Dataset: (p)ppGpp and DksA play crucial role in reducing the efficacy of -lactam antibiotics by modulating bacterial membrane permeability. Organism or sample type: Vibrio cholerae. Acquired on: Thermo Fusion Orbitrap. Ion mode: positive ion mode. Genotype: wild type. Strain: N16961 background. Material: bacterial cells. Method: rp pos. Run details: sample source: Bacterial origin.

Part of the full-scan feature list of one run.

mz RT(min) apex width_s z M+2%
498.139 4.11 1.6e4 11 - -
256.160 4.11 6.3e3 44 - -
502.110 4.14 1.7e4 11 - -
302.172 4.14 8.0e3 27 - -
227.139 4.14 6.7e3 7 - -
221.084 4.14 5.6e3 11 - -
307.112 4.17 6.3e3 20 - -
478.147 4.17 6.2e3 16 - -
241.205 4.20 6.3e3 12 - -
181.987 4.23 3.6e4 277 - -
356.120 4.23 1.5e4 27 - -
160.097 4.23 8.8e3 51 - -
259.190 4.23 6.1e3 11 - -
142.086 4.23 5.3e3 20 - -
538.134 4.26 1.3e4 9 - -
227.064 4.26 1.2e4 39 - -
222.112 4.26 8.3e3 73 - -
189.112 4.26 6.8e3 11 - -
243.196 4.26 6.7e3 28 - -
183.038 4.26 6.7e3 14 - -
165.164 4.26 6.3e3 18 - -
173.080 4.29 8.6e3 105 - -
455.407 4.29 7.9e3 23 - -
375.224 4.32 2.5e4 7 - -
345.213 4.32 1.8e4 7 - -
163.148 4.32 7.2e3 41 - -
143.997 4.32 6.4e3 11 - -
255.196 4.32 5.8e3 55 - -
609.657 4.35 4.7e4 7 2 -
351.041 4.35 4.2e4 14 - -
635.628 4.35 4.2e4 11 - -
627.643 4.35 3.0e4 7 - -
635.125 4.35 2.7e4 7 - -
630.651 4.35 2.5e4 12 - -
208.133 4.35 1.5e4 20 - -
363.140 4.35 8.7e3 11 - -
205.082 4.35 8.5e3 39 - -
112.076 4.35 6.7e3 28 - -
355.198 4.38 2.8e4 7 - -
183.102 4.38 1.3e4 73 - -
357.250 4.38 9.2e3 7 - -
138.055 4.41 1.5e4 11 - -
152.017 4.41 9.7e3 461 - -
100.112 4.41 7.7e3 131 - -
494.144 4.44 1.3e4 11 - -
192.138 4.44 8.8e3 20 - -
332.280 4.44 7.2e3 11 - -
139.139 4.44 6.0e3 39 - -
673.163 4.47 1.5e4 9 - -
344.145 4.47 1.1e4 7 - -
104.071 4.47 7.9e3 43 - -
143.082 4.47 5.3e3 20 - -
100.076 4.50 2.2e4 44 - -
100.084 4.50 7.3e3 57 - -
174.128 4.50 7.2e3 62 - -
144.066 4.53 4.2e4 66 - -
127.050 4.53 2.9e4 7 - -
190.071 4.53 1.4e4 27 - -
110.105 4.53 7.1e3 32 - -
208.003 4.53 6.8e3 35 - -
144.110 4.53 6.0e3 16 - -
223.097 4.53 5.8e3 14 - -
243.196 4.53 5.7e3 19 - -
356.070 4.53 5.4e3 23 - -
212.053 4.56 3.8e4 18 - -
149.060 4.56 1.9e4 11 - -
223.206 4.56 1.8e4 517 - -
241.180 4.56 7.5e3 32 - -
376.172 4.56 6.9e3 12 - -
226.159 4.56 6.3e3 12 - -
394.347 4.56 6.1e3 18 - -
128.115 4.56 5.6e3 37 - -
188.068 4.59 4.6e4 7 - -
525.183 4.59 3.1e4 7 - -
403.230 4.59 2.6e4 7 - -
173.029 4.59 1.3e4 208 - -
237.183 4.59 7.3e3 36 - -
307.112 4.59 6.6e3 23 - -
226.097 4.59 5.0e3 11 - -
288.192 4.62 4.5e4 5 - -
385.695 4.62 1.5e4 9 - -
218.220 4.62 7.1e3 50 - -
211.133 4.62 6.0e3 12 - -
189.112 4.62 5.6e3 18 - -
318.202 4.65 3.3e4 7 - -
141.091 4.65 2.0e4 14 - -
362.192 4.68 2.3e4 9 - -
241.954 4.68 1.1e4 96 - -
107.967 4.71 6.3e3 21 - -
145.035 4.71 5.7e3 27 - -
100.039 4.74 7.2e3 140 - -
299.295 4.74 7.2e3 25 - -
259.190 4.74 6.1e3 20 - -
146.938 4.74 5.9e3 14 - -
123.044 4.74 5.6e3 11 - -
143.082 4.74 5.4e3 14 - -
348.177 4.76 1.8e4 7 - -
213.149 4.76 1.1e4 227 - -
393.083 4.76 8.6e3 387 - -
149.096 4.76 7.8e3 84 - -
